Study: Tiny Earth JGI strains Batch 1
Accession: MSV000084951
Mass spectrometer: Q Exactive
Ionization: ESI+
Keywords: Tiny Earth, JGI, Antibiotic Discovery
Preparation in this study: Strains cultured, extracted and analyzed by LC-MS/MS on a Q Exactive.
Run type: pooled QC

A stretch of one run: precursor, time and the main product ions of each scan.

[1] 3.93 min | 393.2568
{"ions": {"70.067": 999, "229.159": 366, "129.105": 301, "86.098": 293, "84.083": 282, "110.074": 251, "136.078": 235, "72.083": 163, "116.073": 131, "84.046": 106, "244.133": 91, "120.083": 75, "104.055": 71, "215.143": 63, "183.153": 58, "317.086": 58, "101.073": 48, "73.049": 46, "217.122": 46, "230.162": 44, "91.059": 44, "71.070": 42, "56.051": 40, "115.089": 39, "102.057": 39, "244.170": 38, "203.106": 37, "211.148": 36}}

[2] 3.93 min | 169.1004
{"ions": {"98.977": 999, "70.067": 830, "136.078": 481, "72.082": 383, "86.098": 310, "116.988": 257, "136.064": 237, "116.072": 179, "144.083": 153, "120.083": 141, "146.062": 102, "132.960": 83, "155.084": 73, "98.062": 72, "101.010": 68, "141.104": 67, "129.104": 63, "158.999": 60, "130.067": 57, "84.046": 56, "119.021": 54, "113.109": 50, "163.020": 50, "121.067": 47, "107.051": 45, "84.082": 45, "125.073": 43, "141.141": 43}}

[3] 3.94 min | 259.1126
{"ions": {"70.067": 999, "136.078": 733, "181.100": 439, "86.098": 257, "120.083": 235, "136.064": 191, "107.051": 167, "116.073": 129, "72.083": 117, "229.158": 114, "155.084": 107, "98.062": 99, "129.104": 96, "84.046": 93, "84.083": 84, "110.073": 60, "125.073": 60, "137.081": 56, "233.132": 50, "231.116": 49, "182.104": 41, "154.076": 38, "147.046": 38, "71.070": 37, "259.111": 35, "144.083": 35, "130.067": 34, "104.055": 29}}

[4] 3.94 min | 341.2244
{"ions": {"70.067": 999, "136.064": 416, "86.098": 383, "136.078": 363, "84.083": 290, "129.105": 278, "229.158": 274, "110.074": 206, "72.083": 197, "116.073": 157, "120.083": 99, "84.046": 97, "98.977": 84, "104.055": 72, "244.133": 62, "56.051": 56, "215.143": 48, "73.049": 45, "183.152": 45, "71.070": 42, "244.169": 40, "101.073": 39, "91.059": 38, "261.128": 36, "61.012": 36, "147.079": 35, "115.089": 35, "76.041": 34}}

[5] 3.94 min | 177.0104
{"ions": {"70.067": 999, "98.977": 968, "136.078": 542, "72.082": 400, "86.098": 279, "116.988": 260, "169.136": 193, "116.073": 184, "136.064": 183, "120.083": 164, "144.083": 150, "98.062": 85, "155.084": 77, "101.010": 66, "132.960": 66, "107.051": 64, "129.104": 63, "130.067": 59, "84.046": 55, "146.062": 54, "119.021": 49, "124.114": 48, "84.082": 48, "137.081": 46, "141.141": 45, "71.070": 42, "125.073": 41, "163.020": 41}}

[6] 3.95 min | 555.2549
{"ions": {"70.067": 999, "229.159": 301, "110.074": 211, "129.105": 160, "84.083": 159, "86.099": 145, "136.078": 118, "244.133": 102, "72.083": 81, "112.089": 62, "275.155": 61, "217.122": 56, "244.170": 53, "183.153": 51, "120.083": 51, "245.118": 47, "84.046": 47, "217.138": 41, "71.070": 41, "115.089": 41, "314.176": 40, "230.162": 37, "203.106": 36, "101.073": 34, "504.265": 34, "104.055": 34, "341.224": 34, "226.123": 33}}

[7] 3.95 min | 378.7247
{"ions": {"70.067": 999, "86.098": 331, "84.083": 298, "129.105": 260, "229.159": 226, "136.078": 225, "110.074": 219, "72.083": 178, "116.073": 116, "84.046": 96, "120.083": 75, "104.055": 64, "98.977": 63, "56.051": 59, "244.133": 57, "71.070": 42, "215.143": 42, "183.153": 41, "101.073": 39, "91.059": 38, "73.049": 38, "115.089": 38, "102.057": 33, "317.086": 33, "244.170": 33, "112.089": 30, "74.062": 28, "147.079": 26}}

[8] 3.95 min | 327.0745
{"ions": {"70.067": 999, "86.098": 506, "136.078": 434, "136.064": 409, "229.158": 380, "129.105": 323, "84.083": 298, "72.083": 233, "110.073": 223, "116.073": 210, "120.083": 172, "84.046": 111, "244.133": 92, "104.055": 90, "98.977": 82, "215.143": 74, "261.128": 71, "56.051": 66, "244.169": 61, "183.152": 58, "149.026": 51, "317.086": 50, "283.110": 46, "130.067": 43, "115.089": 43, "263.143": 42, "102.057": 42, "185.168": 42}}

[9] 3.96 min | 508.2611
{"ions": {"70.067": 999, "229.159": 361, "110.074": 232, "84.083": 223, "129.105": 213, "86.098": 198, "136.078": 106, "244.133": 106, "72.083": 91, "84.046": 66, "183.152": 63, "104.055": 60, "120.083": 54, "217.122": 53, "244.170": 49, "112.089": 46, "245.117": 42, "116.073": 42, "71.070": 42, "230.162": 41, "147.079": 40, "115.089": 39, "341.224": 39, "56.051": 38, "101.073": 37, "275.155": 36, "217.137": 36, "203.106": 35}}

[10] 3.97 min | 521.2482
{"ions": {"70.067": 999, "229.159": 349, "110.074": 276, "129.105": 220, "84.083": 212, "86.098": 182, "244.133": 121, "136.078": 105, "72.083": 96, "84.046": 67, "244.170": 65, "183.152": 61, "120.083": 58, "275.155": 56, "112.089": 55, "217.122": 54, "245.117": 50, "217.137": 48, "341.224": 47, "104.055": 45, "115.089": 44, "71.070": 43, "147.079": 42, "314.176": 41, "101.073": 40, "116.073": 40, "231.128": 39, "504.265": 38}}

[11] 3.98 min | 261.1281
{"ions": {"70.067": 999, "136.078": 847, "261.128": 804, "120.083": 318, "181.100": 287, "86.098": 234, "107.051": 199, "136.064": 171, "155.084": 138, "229.159": 133, "116.073": 130, "98.062": 120, "84.046": 109, "72.083": 108, "129.105": 92, "231.117": 92, "84.083": 76, "233.132": 75, "137.081": 74, "259.112": 69, "110.074": 60, "154.076": 49, "125.073": 47, "71.070": 43, "147.047": 40, "104.055": 34, "182.104": 33, "244.133": 31}}

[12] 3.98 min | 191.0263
{"ions": {"70.067": 999, "181.100": 929, "136.078": 559, "98.977": 436, "72.082": 382, "86.098": 277, "136.064": 230, "120.083": 198, "169.136": 192, "116.073": 144, "144.083": 142, "116.988": 99, "98.062": 92, "182.103": 90, "155.084": 76, "84.046": 69, "129.104": 68, "124.114": 62, "107.051": 61, "125.073": 61, "84.082": 52, "130.067": 51, "141.141": 50, "137.081": 45, "71.070": 44, "132.960": 43, "100.077": 35, "104.055": 30}}
